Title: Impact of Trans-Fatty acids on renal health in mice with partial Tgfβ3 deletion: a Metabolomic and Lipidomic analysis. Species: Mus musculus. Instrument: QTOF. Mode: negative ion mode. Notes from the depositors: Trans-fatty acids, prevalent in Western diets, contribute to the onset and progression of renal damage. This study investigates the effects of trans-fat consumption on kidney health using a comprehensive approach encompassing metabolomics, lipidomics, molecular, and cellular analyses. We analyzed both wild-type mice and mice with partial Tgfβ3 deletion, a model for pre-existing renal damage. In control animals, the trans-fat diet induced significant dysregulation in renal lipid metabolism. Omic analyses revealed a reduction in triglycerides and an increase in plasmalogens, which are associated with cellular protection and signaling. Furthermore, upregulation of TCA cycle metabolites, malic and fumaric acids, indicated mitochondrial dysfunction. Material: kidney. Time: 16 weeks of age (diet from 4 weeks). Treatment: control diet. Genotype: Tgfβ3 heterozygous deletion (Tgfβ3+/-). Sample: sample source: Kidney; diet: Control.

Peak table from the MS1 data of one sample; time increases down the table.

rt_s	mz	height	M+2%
1610	309.858	1.1e3	-
1610	164.836	1.1e3	-
1610	270.978	1.1e3	-
1610	424.984	1.0e3	-
1611	143.938	1.8e3	-
1611	236.929	1.2e3	-
1611	728.808	1.1e3	-
1612	324.887	1.5e3	-
1613	219.951	1.4e3	-
1613	876.952	1.2e3	-
1614	556.814	1.2e3	-
1614	124.934	1.1e3	-
1615	174.908	1.2e3	-
1616	233.929	1.0e3	-
1616	104.955	9.7e2	-
1617	135.902	4.2e3	-
1620	221.025	1.4e3	-
1620	200.940	1.3e3	-
1620	248.937	1.1e3	-
1620	926.948	9.8e2	-
1621	98.939	1.9e3	-
1621	398.883	1.0e3	-
1623	122.931	1.7e3	-
1624	211.918	1.8e3	-
1625	148.952	1.2e3	-
1625	339.877	1.1e3	-
1625	303.883	1.0e3	-
1626	336.864	1.5e3	-
1626	181.992	1.3e3	-
1626	236.932	1.1e3	-
1627	196.920	1.1e3	-
1627	233.931	9.7e2	-
1628	340.203	1.0e3	-
1628	416.848	9.9e2	-
1629	200.986	1.1e3	-
1629	248.887	9.6e2	-
1630	305.861	1.4e3	-
1631	219.951	1.5e3	-
1632	336.859	1.5e3	-
1632	188.942	1.5e3	-
1632	152.900	1.4e3	-
1632	500.976	1.2e3	-
1633	511.821	1.2e3	-
1633	336.877	1.2e3	-
1635	229.917	1.3e3	-
1635	233.944	1.2e3	-
1635	215.866	1.1e3	-
1635	173.909	1.1e3	-
1635	321.895	1.0e3	-
1636	443.830	2.6e3	-
1636	393.894	1.0e3	-
1637	185.925	1.2e3	-
1638	276.897	1.1e3	-
1640	233.939	1.0e3	-
1640	650.865	1.0e3	-
1641	411.880	1.1e3	-
1642	165.979	9.8e2	-
1643	188.947	2.0e3	-
1643	188.933	1.8e3	-
1643	170.911	1.1e3	-
1644	151.895	1.2e3	-
1647	336.870	1.5e3	-
1647	310.963	1.2e3	-
1649	201.894	9.8e2	-
1649	191.001	9.7e2	-
1650	150.961	1.2e3	-
1653	270.975	1.2e3	-
1656	219.966	1.6e3	-
1656	97.946	1.1e3	-
1656	148.951	1.0e3	-
1656	224.997	9.8e2	-
1661	236.929	1.4e3	-
1661	482.814	1.2e3	-
1661	295.990	1.1e3	-
1661	309.858	1.0e3	-
1662	256.934	1.3e3	-
1662	116.986	1.3e3	-
1663	339.877	9.7e2	-
1664	303.861	1.0e3	-
1664	340.984	1.0e3	-
1667	336.860	1.8e3	-
1667	305.861	1.4e3	-
1667	248.937	1.0e3	-
1668	219.951	1.4e3	-
1668	310.962	1.3e3	-
1668	374.986	9.6e2	-
1669	188.933	1.6e3	-
1670	57.951	3.1e3	-
1670	188.946	1.8e3	-
1670	224.965	1.0e3	-
1671	144.923	1.2e3	-
1672	154.991	1.4e3	-
1672	353.857	1.2e3	-
1674	831.950	1.3e3	-
1674	390.875	1.1e3	-
1675	489.827	1.1e3	-
1675	267.934	1.1e3	-
1676	276.898	1.1e3	-
1676	424.984	1.1e3	-
1677	336.867	1.6e3	-
